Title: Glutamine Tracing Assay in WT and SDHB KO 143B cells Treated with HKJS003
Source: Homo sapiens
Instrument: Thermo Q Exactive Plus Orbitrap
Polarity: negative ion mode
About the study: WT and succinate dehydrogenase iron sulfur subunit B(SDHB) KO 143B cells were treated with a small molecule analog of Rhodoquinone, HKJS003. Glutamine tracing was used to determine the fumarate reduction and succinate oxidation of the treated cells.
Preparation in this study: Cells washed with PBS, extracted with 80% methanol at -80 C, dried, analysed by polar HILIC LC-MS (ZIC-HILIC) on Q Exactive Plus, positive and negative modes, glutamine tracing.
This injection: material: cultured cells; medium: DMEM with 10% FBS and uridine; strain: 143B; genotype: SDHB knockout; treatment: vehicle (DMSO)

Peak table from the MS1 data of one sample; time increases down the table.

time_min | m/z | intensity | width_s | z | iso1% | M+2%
3.70 | 218.068 | 5.8e4 | 9 | - | - | -
3.70 | 94.040 | 5.7e4 | 26 | - | - | -
3.70 | 158.054 | 5.6e4 | 15 | - | - | -
3.70 | 108.032 | 5.5e4 | 15 | - | - | -
3.70 | 168.049 | 5.4e4 | 61 | - | - | -
3.70 | 246.100 | 5.3e4 | 5 | - | - | -
3.72 | 93.045 | 1.0e5 | 23 | - | - | -
3.72 | 149.054 | 5.3e4 | 39 | - | - | -
3.77 | 137.035 | 4.2e5 | 31 | - | - | -
3.85 | 91.039 | 6.1e4 | 64 | - | - | -
3.87 | 191.082 | 2.2e5 | 22 | - | - | -
3.87 | 122.024 | 1.8e5 | 25 | - | - | -
3.89 | 150.055 | 3.9e5 | 15 | - | - | -
3.89 | 107.037 | 8.2e4 | 6 | - | - | -
3.89 | 138.055 | 7.6e4 | 19 | - | - | -
3.89 | 137.966 | 6.3e4 | 99 | - | - | -
3.89 | 97.003 | 6.0e4 | 9 | - | - | -
3.92 | 345.126 | 5.8e4 | 10 | - | - | -
3.92 | 127.039 | 5.3e4 | 33 | - | - | -
3.94 | 332.174 | 8.5e4 | 103 | - | - | -
3.97 | 228.932 | 6.6e4 | 51 | - | - | -
3.97 | 100.998 | 6.4e4 | 13 | - | - | -
3.99 | 204.066 | 8.4e4 | 15 | - | - | -
4.02 | 162.959 | 1.2e5 | 67 | - | - | -
4.02 | 179.034 | 7.0e4 | 16 | - | - | -
4.06 | 192.033 | 2.8e5 | 20 | 1 | 11 | -
4.09 | 151.012 | 8.1e4 | 12 | - | - | -
4.09 | 112.016 | 6.5e4 | 12 | - | - | -
4.09 | 172.994 | 6.1e4 | 10 | - | - | -
4.09 | 252.088 | 1.5e5 | 21 | 1 | 17 | -
4.11 | 99.044 | 5.4e4 | 51 | - | - | -
4.14 | 162.022 | 1.1e5 | 17 | - | - | -
4.16 | 225.089 | 2.3e5 | 7 | - | - | -
4.16 | 108.038 | 1.9e5 | 29 | - | - | -
4.16 | 196.062 | 1.7e5 | 29 | - | - | -
4.16 | 228.089 | 1.6e5 | 3 | - | - | -
4.16 | 174.078 | 1.4e5 | 26 | - | - | -
4.16 | 239.105 | 1.3e5 | 4 | 1 | 6 | 5
4.16 | 188.057 | 1.3e5 | 29 | - | - | -
4.16 | 230.105 | 1.1e5 | 4 | - | - | -
4.16 | 243.100 | 1.1e5 | 3 | - | - | -
4.16 | 205.073 | 1.1e5 | 25 | - | - | -
4.16 | 179.057 | 9.8e4 | 20 | - | - | -
4.16 | 241.084 | 9.8e4 | 3 | - | - | -
4.16 | 172.070 | 9.1e4 | 19 | - | - | -
4.16 | 224.094 | 9.0e4 | 4 | - | - | -
4.16 | 199.073 | 9.0e4 | 28 | - | - | -
4.16 | 226.073 | 8.9e4 | 4 | - | - | -
4.16 | 201.088 | 8.3e4 | 20 | - | - | -
4.16 | 227.105 | 8.3e4 | 7 | - | - | -
4.16 | 115.029 | 7.9e4 | 13 | - | - | -
4.16 | 149.035 | 7.7e4 | 12 | - | - | -
4.16 | 252.100 | 7.6e4 | 4 | - | - | -
4.16 | 122.071 | 7.6e4 | 26 | - | - | -
4.16 | 217.073 | 7.5e4 | 9 | - | - | -
4.16 | 264.100 | 7.1e4 | 4 | - | - | -
4.16 | 223.074 | 7.0e4 | 7 | - | - | -
4.16 | 172.051 | 6.9e4 | 23 | - | - | -
4.16 | 137.046 | 6.6e4 | 25 | - | - | -
4.16 | 229.084 | 6.6e4 | 10 | - | - | -
4.16 | 232.084 | 6.6e4 | 4 | - | - | -
4.16 | 131.043 | 6.4e4 | 7 | - | - | -
4.16 | 212.057 | 6.3e4 | 10 | - | - | -
4.16 | 240.089 | 6.2e4 | 6 | - | - | -
4.16 | 160.070 | 5.9e4 | 9 | - | - | -
4.16 | 215.093 | 5.8e4 | 25 | - | - | -
4.16 | 244.084 | 5.8e4 | 3 | - | - | -
4.16 | 249.090 | 5.5e4 | 6 | - | - | -
4.16 | 207.088 | 5.3e4 | 10 | - | - | -
4.16 | 180.041 | 5.3e4 | 6 | - | - | -
4.16 | 278.116 | 5.3e4 | 7 | - | - | -
4.19 | 76.969 | 4.3e5 | 176 | - | - | -
4.19 | 146.965 | 3.6e5 | 103 | - | - | -
4.21 | 289.102 | 9.3e4 | 27 | 1 | 22 | -
4.23 | 117.019 | 1.3e5 | 9 | - | - | -
4.23 | 148.062 | 7.9e4 | 25 | - | - | -
4.23 | 185.046 | 7.9e4 | 4 | - | - | -
4.23 | 76.987 | 7.2e4 | 22 | - | - | -
4.23 | 104.024 | 7.1e4 | 20 | - | - | -
4.23 | 180.077 | 6.4e4 | 25 | - | - | -
4.23 | 100.998 | 6.1e4 | 15 | - | - | -
4.23 | 164.065 | 5.6e4 | 10 | - | - | -
4.23 | 187.081 | 5.5e4 | 10 | - | - | -
4.23 | 125.071 | 5.3e4 | 7 | - | - | -
4.24 | 236.060 | 7.8e4 | 19 | 1 | 9 | -
4.26 | 103.039 | 1.6e5 | 28 | - | - | -
4.28 | 84.019 | 5.5e4 | 12 | - | - | -
4.31 | 122.966 | 5.4e4 | 15 | - | - | -
4.33 | 147.030 | 1.1e5 | 25 | - | - | -
4.33 | 155.035 | 1.1e5 | 14 | - | - | -
4.33 | 193.072 | 9.8e4 | 17 | - | - | -
4.33 | 182.046 | 7.5e4 | 17 | - | - | -
4.35 | 110.975 | 4.3e5 | 7 | - | - | -
4.35 | 132.011 | 1.6e5 | 16 | - | - | -
4.35 | 113.060 | 7.6e4 | 154 | - | - | -
4.35 | 123.030 | 5.7e4 | 17 | - | - | -
4.35 | 134.048 | 5.7e4 | 12 | - | - | -
4.35 | 217.119 | 5.3e4 | 9 | - | - | -
4.38 | 107.037 | 1.0e5 | 6 | - | - | -
4.38 | 277.018 | 2.2e5 | 9 | - | - | -
4.43 | 218.091 | 1.6e5 | 4 | - | - | -
4.43 | 145.086 | 5.4e4 | 19 | - | - | -
4.43 | 169.086 | 5.3e4 | 12 | - | - | -
4.45 | 117.019 | 1.2e5 | 10 | - | - | -
4.45 | 230.068 | 6.5e4 | 7 | - | - | -
4.45 | 121.059 | 5.5e4 | 12 | - | - | -
4.50 | 256.059 | 7.6e4 | 23 | - | - | -
4.50 | 303.081 | 2.8e5 | 23 | - | - | -
4.50 | 444.204 | 5.4e4 | 16 | - | - | -
4.52 | 459.196 | 3.5e5 | 16 | - | - | -
4.52 | 308.116 | 1.6e5 | 27 | - | - | -
4.52 | 144.029 | 1.1e5 | 22 | - | - | -
4.52 | 481.179 | 7.5e4 | 18 | - | - | -
4.52 | 516.264 | 5.3e4 | 23 | - | - | -
4.55 | 262.067 | 1.7e5 | 26 | - | - | -
4.55 | 445.200 | 2.1e5 | 14 | 1 | 20 | -
4.55 | 489.164 | 5.6e4 | 16 | 1 | 19 | -
4.57 | 322.077 | 3.9e5 | 23 | - | - | -
4.57 | 318.029 | 2.7e5 | 22 | - | - | -
4.57 | 219.100 | 1.7e5 | 19 | - | - | -
4.57 | 244.100 | 1.3e5 | 18 | 1 | 21 | -
4.57 | 321.081 | 1.2e5 | 21 | - | - | -
4.57 | 544.296 | 1.1e5 | 22 | 1 | 43 | -
4.57 | 460.200 | 7.6e4 | 14 | - | - | -
4.57 | 155.070 | 5.9e4 | 74 | - | - | -
4.58 | 530.280 | 1.4e5 | 22 | 1 | 30 | -
4.60 | 168.066 | 1.7e5 | 13 | - | - | -
4.60 | 117.020 | 1.3e5 | 6 | - | - | -
4.60 | 254.080 | 7.6e4 | 24 | - | - | -
4.60 | 392.069 | 7.5e4 | 23 | - | - | -
4.60 | 135.038 | 6.7e4 | 7 | - | - | -
4.60 | 126.055 | 5.6e4 | 81 | - | - | -
4.60 | 429.191 | 5.4e4 | 22 | - | - | -
4.60 | 158.054 | 5.3e4 | 6 | - | - | -
4.60 | 137.940 | 5.3e4 | 7 | - | - | -
4.60 | 229.134 | 1.3e5 | 26 | - | - | -
4.60 | 558.311 | 6.6e4 | 24 | - | - | -
4.62 | 228.126 | 2.0e5 | 27 | - | - | -
4.62 | 400.054 | 1.0e5 | 21 | - | - | -
4.62 | 302.066 | 8.9e4 | 10 | - | - | -
4.62 | 177.041 | 8.8e4 | 25 | - | - | -
4.62 | 143.035 | 7.3e4 | 7 | - | - | -
4.62 | 212.057 | 6.8e4 | 6 | - | - | -
4.62 | 119.043 | 6.0e4 | 6 | - | - | -
4.62 | 219.088 | 5.7e4 | 6 | - | - | -
4.62 | 160.070 | 5.7e4 | 10 | - | - | -
4.64 | 84.008 | 2.8e5 | 173 | - | - | -
4.64 | 103.998 | 7.9e4 | 68 | - | - | -
4.67 | 84.950 | 2.4e5 | 14 | - | - | -
4.67 | 162.959 | 5.6e4 | 9 | - | - | -
4.69 | 196.072 | 1.0e5 | 19 | - | - | -
4.72 | 218.094 | 1.6e5 | 10 | - | - | -
4.72 | 190.036 | 1.1e5 | 20 | - | - | -
4.72 | 173.118 | 6.4e4 | 6 | - | - | -
4.72 | 89.036 | 5.6e4 | 16 | - | - | -
4.74 | 131.047 | 8.4e4 | 19 | - | - | -
4.74 | 327.024 | 9.9e4 | 9 | 1 | 9 | 31
4.76 | 130.050 | 4.4e5 | 21 | - | - | -
4.76 | 235.072 | 1.3e5 | 20 | - | - | -
4.76 | 136.014 | 5.6e4 | 7 | - | - | -
4.79 | 117.020 | 2.5e5 | 10 | - | - | -
4.79 | 89.013 | 2.0e5 | 24 | - | - | -
4.79 | 155.035 | 2.0e5 | 17 | - | - | -
4.79 | 164.082 | 1.9e5 | 20 | - | - | -
4.79 | 118.004 | 1.2e5 | 9 | - | - | -
4.79 | 144.019 | 1.1e5 | 19 | - | - | -
4.79 | 121.059 | 1.1e5 | 16 | - | - | -
4.79 | 218.068 | 9.8e4 | 23 | - | - | -
4.79 | 187.081 | 8.0e4 | 16 | - | - | -
4.79 | 139.975 | 7.8e4 | 154 | - | - | -
4.79 | 147.055 | 7.5e4 | 17 | - | - | -
4.79 | 149.082 | 7.0e4 | 9 | - | - | -
4.79 | 212.057 | 6.9e4 | 7 | - | - | -
4.79 | 135.038 | 6.5e4 | 6 | - | - | -
4.79 | 197.058 | 6.1e4 | 6 | - | - | -
4.79 | 238.085 | 5.7e4 | 7 | - | - | -
4.79 | 180.041 | 5.5e4 | 14 | - | - | -
4.79 | 226.084 | 5.3e4 | 4 | - | - | -
4.79 | 484.156 | 5.6e4 | 9 | - | - | -
4.81 | 166.017 | 4.0e5 | 19 | - | - | -
4.81 | 163.039 | 7.0e4 | 29 | - | - | -
4.81 | 144.110 | 5.4e4 | 78 | - | - | -
4.83 | 72.008 | 1.0e5 | 66 | - | - | -
4.83 | 99.044 | 7.1e4 | 47 | - | - | -
4.83 | 405.165 | 7.1e4 | 9 | - | - | -
4.86 | 146.045 | 3.0e5 | 13 | - | - | -
4.86 | 136.990 | 2.9e5 | 49 | - | - | -
4.86 | 164.063 | 2.1e5 | 9 | - | - | -
4.86 | 153.030 | 1.5e5 | 46 | - | - | -
4.86 | 166.075 | 1.1e5 | 13 | - | - | -
4.86 | 289.068 | 1.0e5 | 14 | - | - | -
4.86 | 434.142 | 9.9e4 | 14 | 1 | 20 | -
4.86 | 138.019 | 8.4e4 | 40 | - | - | -
4.86 | 140.071 | 7.2e4 | 29 | - | - | -
4.86 | 214.109 | 5.5e4 | 9 | - | - | -
4.86 | 542.226 | 5.4e4 | 16 | - | - | -
4.86 | 425.121 | 1.0e5 | 11 | 1 | 25 | -
4.88 | 230.105 | 1.5e5 | 14 | - | - | -
4.88 | 165.068 | 1.5e5 | 13 | - | - | -
4.88 | 100.998 | 1.4e5 | 10 | - | - | -
4.88 | 144.066 | 1.0e5 | 23 | - | - | -
4.88 | 122.024 | 1.0e5 | 39 | - | - | -
4.88 | 152.034 | 9.7e4 | 16 | - | - | -
4.88 | 217.073 | 9.2e4 | 37 | - | - | -
4.88 | 244.059 | 8.7e4 | 10 | - | - | -
4.88 | 106.044 | 8.5e4 | 7 | - | - | -
4.88 | 452.106 | 8.0e4 | 16 | 1 | 27 | -
4.88 | 226.109 | 7.9e4 | 19 | - | - | -
4.88 | 134.894 | 7.1e4 | 13 | - | - | -
4.88 | 122.054 | 5.6e4 | 6 | - | - | -
4.89 | 541.223 | 1.9e5 | 15 | - | - | -
4.91 | 555.239 | 4.8e5 | 15 | - | - | -
4.91 | 487.132 | 2.8e5 | 11 | 1 | 22 | -
4.91 | 430.123 | 1.6e5 | 10 | 1 | 21 | -
4.91 | 204.064 | 1.5e5 | 19 | - | - | -
4.91 | 495.118 | 9.2e4 | 13 | 1 | 23 | -
4.91 | 140.034 | 8.3e4 | 23 | - | - | -
4.91 | 220.084 | 7.4e4 | 6 | - | - | -
4.91 | 178.017 | 6.6e4 | 11 | - | - | -
4.91 | 281.019 | 6.2e4 | 16 | - | - | -
4.91 | 180.041 | 5.7e4 | 6 | - | - | -
4.91 | 93.045 | 5.7e4 | 20 | - | - | -
4.91 | 583.270 | 2.4e5 | 16 | 1 | 32 | 7
4.91 | 351.133 | 1.9e5 | 19 | 1 | 21 | -
4.91 | 458.142 | 6.0e4 | 9 | 1 | 24 | -
4.93 | 569.255 | 4.1e5 | 16 | 1 | 32 | -
4.93 | 265.044 | 3.7e5 | 17 | 1 | 10 | -
4.93 | 133.991 | 3.5e5 | 56 | - | - | -
4.93 | 216.088 | 3.4e5 | 40 | - | - | -
4.93 | 200.056 | 3.2e5 | 20 | - | - | -
4.93 | 117.020 | 2.4e5 | 7 | - | - | -
4.93 | 182.046 | 1.4e5 | 46 | - | - | -
4.93 | 180.066 | 1.3e5 | 13 | - | - | -
4.93 | 158.054 | 1.0e5 | 46 | - | - | -
4.93 | 326.125 | 7.4e4 | 17 | - | - | -
4.93 | 162.055 | 7.1e4 | 10 | - | - | -
4.93 | 124.039 | 6.4e4 | 17 | - | - | -
4.93 | 617.185 | 5.3e4 | 11 | 1 | 32 | -
4.95 | 110.024 | 3.7e5 | 20 | - | - | -
4.95 | 245.067 | 1.3e5 | 13 | - | - | -
4.95 | 142.050 | 1.0e5 | 36 | - | - | -
4.95 | 123.030 | 9.1e4 | 16 | - | - | -
4.95 | 308.063 | 8.4e4 | 15 | - | - | -
4.95 | 168.041 | 8.3e4 | 7 | - | - | -
4.95 | 96.044 | 7.4e4 | 24 | - | - | -
4.95 | 454.151 | 5.9e4 | 16 | - | - | -
4.98 | 164.065 | 1.6e5 | 10 | - | - | -
4.98 | 556.242 | 1.3e5 | 16 | - | - | -
4.98 | 115.029 | 1.0e5 | 47 | - | - | -
4.98 | 207.012 | 8.0e4 | 10 | - | - | -
4.98 | 144.110 | 5.6e4 | 10 | - | - | -
4.98 | 139.975 | 5.5e4 | 7 | - | - | -
5.00 | 206.163 | 6.9e4 | 20 | - | - | -
5.00 | 153.091 | 6.8e4 | 17 | - | - | -
5.00 | 159.102 | 6.3e4 | 7 | - | - | -
5.00 | 413.168 | 5.4e4 | 19 | - | - | -
5.01 | 305.037 | 9.3e4 | 24 | - | - | -
5.01 | 310.029 | 5.5e4 | 14 | - | - | -
5.05 | 249.049 | 1.3e5 | 18 | - | - | -
5.05 | 338.037 | 7.5e4 | 22 | - | - | -
5.07 | 95.024 | 4.3e5 | 34 | - | - | -
5.07 | 117.020 | 2.8e5 | 7 | - | - | -
5.07 | 123.030 | 1.1e5 | 6 | - | - | -
5.07 | 103.034 | 9.7e4 | 197 | - | - | -
5.07 | 189.041 | 9.6e4 | 27 | - | - | -
5.07 | 135.038 | 9.3e4 | 16 | - | - | -
5.07 | 94.040 | 9.1e4 | 9 | - | - | -
5.07 | 106.043 | 7.6e4 | 6 | - | - | -
5.07 | 124.014 | 7.3e4 | 9 | - | - | -
5.07 | 121.003 | 7.2e4 | 11 | - | - | -
5.07 | 238.085 | 6.7e4 | 7 | - | - | -
5.07 | 112.998 | 5.7e4 | 7 | - | - | -
5.07 | 199.098 | 5.4e4 | 10 | - | - | -
5.07 | 126.055 | 5.3e4 | 12 | - | - | -
5.10 | 176.046 | 1.4e5 | 49 | - | - | -
5.10 | 95.060 | 1.0e5 | 32 | - | - | -
5.10 | 72.992 | 7.4e4 | 7 | - | - | -
5.10 | 148.070 | 6.0e4 | 7 | - | - | -
5.10 | 192.077 | 5.9e4 | 16 | - | - | -
5.12 | 199.133 | 6.5e4 | 14 | - | - | -
5.12 | 215.068 | 5.4e4 | 7 | - | - | -
5.15 | 160.061 | 4.3e5 | 22 | - | - | -
5.15 | 80.010 | 1.1e5 | 311 | - | - | -
5.15 | 292.140 | 1.0e5 | 20 | - | - | -
5.17 | 91.039 | 4.0e5 | 14 | - | - | -
5.17 | 189.057 | 1.6e5 | 13 | - | - | -
5.17 | 89.032 | 1.3e5 | 6 | - | - | -
5.17 | 220.084 | 7.8e4 | 6 | - | - | -
5.17 | 131.070 | 7.2e4 | 33 | - | - | -
5.19 | 92.033 | 4.4e5 | 7 | - | - | -
5.19 | 89.050 | 3.3e5 | 10 | - | - | -
5.19 | 162.959 | 1.8e5 | 14 | - | - | -
5.19 | 176.082 | 1.7e5 | 46 | - | - | -
5.19 | 144.019 | 1.2e5 | 19 | - | - | -
5.19 | 108.044 | 1.1e5 | 40 | - | - | -
5.19 | 155.045 | 9.6e4 | 19 | - | - | -
5.19 | 174.041 | 8.0e4 | 12 | - | - | -
5.19 | 168.041 | 6.3e4 | 7 | - | - | -
5.19 | 235.074 | 6.0e4 | 4 | - | - | -
5.19 | 149.082 | 5.8e4 | 13 | - | - | -
5.19 | 150.001 | 5.7e4 | 9 | - | - | -
5.19 | 227.068 | 5.7e4 | 30 | - | - | -
5.19 | 134.054 | 5.6e4 | 12 | - | - | -
5.19 | 268.095 | 5.3e4 | 9 | - | - | -
5.22 | 270.976 | 2.3e5 | 14 | - | - | -
5.22 | 288.986 | 2.3e5 | 12 | - | - | -
5.22 | 192.997 | 1.2e5 | 16 | - | - | -
5.22 | 269.979 | 7.0e4 | 13 | - | - | -
5.22 | 168.049 | 7.0e4 | 13 | - | - | -
5.22 | 194.939 | 7.0e4 | 13 | - | - | -
5.22 | 206.046 | 6.8e4 | 16 | - | - | -
5.24 | 71.013 | 2.9e5 | 17 | - | - | -
5.24 | 98.035 | 2.4e5 | 30 | - | - | -
5.24 | 165.077 | 2.4e5 | 57 | - | - | -
5.24 | 115.020 | 2.0e5 | 16 | - | - | -
5.24 | 178.061 | 2.0e5 | 29 | - | - | -
5.24 | 154.061 | 1.5e5 | 19 | - | - | -
5.24 | 115.050 | 1.4e5 | 50 | - | - | -
5.24 | 158.035 | 1.3e5 | 56 | - | - | -
5.24 | 228.932 | 9.1e4 | 13 | - | - | -
5.24 | 287.990 | 7.0e4 | 12 | - | - | -
5.24 | 180.041 | 6.7e4 | 6 | - | - | -
5.24 | 189.089 | 6.4e4 | 6 | - | - | -
5.24 | 244.120 | 6.0e4 | 4 | - | - | -
5.27 | 161.046 | 4.8e5 | 29 | - | - | -
5.27 | 134.071 | 4.7e5 | 20 | - | - | -
5.27 | 96.055 | 4.4e5 | 27 | - | - | -
5.27 | 97.039 | 4.3e5 | 47 | - | - | -
5.27 | 96.008 | 4.2e5 | 57 | - | - | -
5.27 | 117.020 | 4.1e5 | 11 | - | - | -
5.27 | 164.046 | 4.1e5 | 20 | - | - | -
5.27 | 184.062 | 4.0e5 | 46 | - | - | -
5.27 | 150.030 | 3.9e5 | 29 | - | - | -
5.27 | 108.055 | 3.8e5 | 59 | - | - | -
5.27 | 200.094 | 3.7e5 | 29 | - | - | -
5.27 | 138.030 | 3.6e5 | 13 | - | - | -
5.27 | 135.030 | 3.6e5 | 22 | - | - | -
5.27 | 123.019 | 3.6e5 | 47 | - | - | -
5.27 | 161.082 | 3.5e5 | 29 | - | - | -
5.27 | 133.059 | 3.3e5 | 49 | - | - | -
5.27 | 152.046 | 3.2e5 | 47 | - | - | -
5.27 | 140.046 | 3.2e5 | 10 | - | - | -
5.27 | 120.019 | 3.2e5 | 29 | - | - | -
5.27 | 166.061 | 3.2e5 | 40 | - | - | -
5.27 | 162.078 | 2.9e5 | 29 | - | - | -
5.27 | 188.057 | 2.9e5 | 29 | - | - | -
5.27 | 113.034 | 2.8e5 | 42 | - | - | -
5.27 | 94.029 | 2.8e5 | 108 | - | - | -
5.27 | 132.019 | 2.7e5 | 22 | - | - | -
5.27 | 127.050 | 2.7e5 | 56 | - | - | -
5.27 | 135.067 | 2.7e5 | 13 | - | - | -
5.27 | 151.050 | 2.4e5 | 29 | - | - | -
5.27 | 164.082 | 2.3e5 | 36 | - | - | -
5.27 | 116.034 | 2.3e5 | 24 | - | - | -
5.27 | 137.046 | 2.2e5 | 22 | - | - | -
5.27 | 177.041 | 2.2e5 | 17 | - | - | -
5.27 | 179.057 | 2.0e5 | 46 | - | - | -
5.27 | 151.062 | 2.0e5 | 22 | - | - | -
5.27 | 205.073 | 1.9e5 | 29 | - | - | -
5.27 | 169.051 | 1.9e5 | 47 | - | - | -
5.27 | 199.073 | 1.9e5 | 47 | - | - | -
5.27 | 204.088 | 1.9e5 | 66 | - | - | -
5.27 | 188.093 | 1.8e5 | 29 | - | - | -
5.27 | 135.019 | 1.8e5 | 40 | - | - | -
5.27 | 185.046 | 1.7e5 | 20 | - | - | -
5.27 | 100.003 | 1.7e5 | 22 | - | - | -
5.27 | 162.030 | 1.7e5 | 20 | - | - | -
5.27 | 193.072 | 1.6e5 | 49 | - | - | -
5.27 | 126.030 | 1.6e5 | 65 | - | - | -
5.27 | 126.019 | 1.5e5 | 11 | - | - | -
5.27 | 123.030 | 1.5e5 | 17 | - | - | -
5.27 | 203.057 | 1.5e5 | 47 | - | - | -
5.27 | 167.057 | 1.4e5 | 62 | - | - | -
5.27 | 106.044 | 1.3e5 | 14 | - | - | -
5.27 | 149.035 | 1.3e5 | 29 | - | - | -
5.27 | 108.032 | 1.3e5 | 46 | - | - | -
5.27 | 176.057 | 1.2e5 | 39 | - | - | -
5.27 | 190.062 | 1.2e5 | 13 | - | - | -
5.27 | 141.030 | 1.2e5 | 45 | - | - | -
5.27 | 219.088 | 1.1e5 | 47 | - | - | -
5.27 | 218.068 | 1.0e5 | 20 | - | - | -
5.27 | 201.089 | 9.6e4 | 39 | - | - | -
5.27 | 221.012 | 8.6e4 | 12 | - | - | -
5.27 | 245.116 | 6.5e4 | 4 | - | - | -
5.27 | 231.100 | 6.3e4 | 12 | - | - | -
5.27 | 270.100 | 6.1e4 | 6 | - | - | -
5.27 | 229.073 | 6.0e4 | 4 | - | - | -
5.29 | 89.034 | 2.1e5 | 16 | - | - | -
5.29 | 103.039 | 2.0e5 | 44 | - | - | -
5.29 | 190.051 | 8.1e4 | 7 | - | - | -
5.31 | 89.050 | 3.3e5 | 10 | - | - | -
5.31 | 228.089 | 2.8e5 | 10 | 1 | 11 | -
5.31 | 146.045 | 2.5e5 | 16 | - | - | -
5.31 | 143.035 | 1.7e5 | 22 | - | - | -
5.31 | 89.034 | 1.5e5 | 9 | - | - | -
5.31 | 117.045 | 1.2e5 | 50 | - | - | -
5.31 | 215.093 | 1.1e5 | 16 | - | - | -
5.31 | 264.100 | 1.1e5 | 3 | - | - | -
5.31 | 222.078 | 9.5e4 | 6 | - | - | -
5.31 | 197.057 | 9.2e4 | 7 | - | - | -
